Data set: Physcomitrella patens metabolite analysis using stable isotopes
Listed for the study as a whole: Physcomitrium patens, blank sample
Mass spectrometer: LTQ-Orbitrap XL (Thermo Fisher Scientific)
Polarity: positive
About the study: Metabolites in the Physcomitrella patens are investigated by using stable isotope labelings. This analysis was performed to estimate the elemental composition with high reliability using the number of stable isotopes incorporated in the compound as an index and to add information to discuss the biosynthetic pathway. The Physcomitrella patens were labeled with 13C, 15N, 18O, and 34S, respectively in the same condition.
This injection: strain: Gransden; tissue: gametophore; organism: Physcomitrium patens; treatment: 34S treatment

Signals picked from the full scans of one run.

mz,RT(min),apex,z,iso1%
555.092,31.95,1.8e4,1,45
402.248,32.03,2.2e4,1,20
158.003,32.23,8.4e4,-,-
484.275,32.23,4.6e4,1,27
445.317,32.31,5.2e4,1,26
350.269,32.31,1.7e4,-,-
555.092,32.40,2.9e4,1,23
232.980,32.44,3.3e4,-,-
404.264,32.48,2.4e4,-,-
158.003,32.52,8.0e4,-,-
232.190,32.56,2.7e4,-,-
214.180,32.81,3.8e4,1,10
259.238,32.81,2.1e4,1,19
362.217,32.97,2.8e4,1,18
110.020,33.05,5.6e4,-,-
445.317,33.13,1.8e4,-,-
371.290,33.22,2.5e4,1,23
316.093,33.38,1.7e4,-,-
392.264,33.46,2.1e4,1,26
336.238,33.59,6.7e4,1,16
299.079,33.71,2.6e4,-,-
407.258,33.71,1.8e4,-,-
315.093,33.79,7.9e4,-,-
380.264,33.83,7.6e4,1,18
298.082,33.83,4.1e4,1,11
352.233,33.83,2.4e4,1,17
700.334,33.83,2.3e4,1,46
480.157,33.96,2.7e4,1,25
350.217,34.04,2.5e4,1,14
1151.642,34.25,1.2e5,3,165
878.213,34.25,2.2e4,-,-
863.983,34.25,1.8e4,2,166
877.964,34.25,1.7e4,2,65
864.234,34.30,1.9e4,2,137
154.119,34.43,1.4e5,-,-
434.170,34.43,2.9e4,-,-
448.233,34.43,2.0e4,-,-
420.314,34.47,2.5e4,1,27
802.440,34.60,3.4e4,-,-
615.405,34.60,2.0e4,1,48
426.238,34.73,1.8e4,-,-
316.248,34.77,2.0e4,1,18
316.188,34.81,3.9e4,-,-
187.126,34.90,7.2e4,1,9
230.248,34.90,5.0e4,-,-
680.487,34.90,3.2e4,-,-
408.259,34.90,3.0e4,-,-
289.169,34.90,2.1e4,-,-
388.269,34.90,1.8e4,-,-
424.241,35.03,2.8e4,-,-
262.172,35.07,1.4e5,-,-
235.153,35.07,1.1e5,1,7
343.207,35.07,4.7e4,-,-
775.421,35.07,2.5e4,-,-
451.260,35.07,2.4e4,-,-
370.226,35.07,2.4e4,-,-
330.228,35.07,2.2e4,-,-
127.100,35.11,4.2e4,-,-
102.128,35.20,5.1e4,-,-
318.185,35.20,2.5e4,-,-
301.285,35.53,2.2e4,1,19
318.300,35.57,8.9e4,-,-
1146.311,35.57,5.2e4,3,175
387.180,35.57,4.1e4,1,25
404.207,35.57,3.0e4,-,-
860.485,35.57,2.0e4,-,-
272.270,35.65,4.1e4,1,18
418.299,35.65,2.0e4,-,-
199.133,35.99,1.8e4,-,-
448.233,36.11,1.8e4,-,-
237.150,36.19,3.5e4,-,-
728.425,36.19,2.9e4,1,35
445.331,36.23,6.8e4,1,23
473.362,36.28,3.1e4,1,22
300.217,36.53,5.9e4,1,19
255.159,36.53,2.4e4,-,-
324.265,36.53,2.2e4,-,-
279.207,36.53,2.1e4,-,-
291.166,36.62,1.9e4,-,-
617.420,36.66,8.2e4,1,43
404.319,36.75,1.9e4,1,26
1098.337,36.95,4.5e4,2,88
601.414,36.98,1.0e5,1,38
605.423,36.98,5.8e4,1,41
599.410,36.98,5.4e4,1,41
1098.086,36.98,3.4e4,2,133
432.171,37.01,1.8e4,-,-
267.123,37.04,1.5e5,1,17
285.133,37.04,9.8e4,1,22
241.567,37.04,8.2e4,2,26
165.076,37.04,7.8e4,1,7
105.070,37.04,7.6e4,-,-
281.102,37.04,6.7e4,1,14
487.105,37.04,6.6e4,1,24
121.065,37.04,6.6e4,-,-
348.326,37.04,4.5e4,1,18
488.265,37.04,3.0e4,1,22
414.140,37.04,2.8e4,2,42
409.162,37.04,2.6e4,-,-
147.065,37.04,2.0e4,-,-
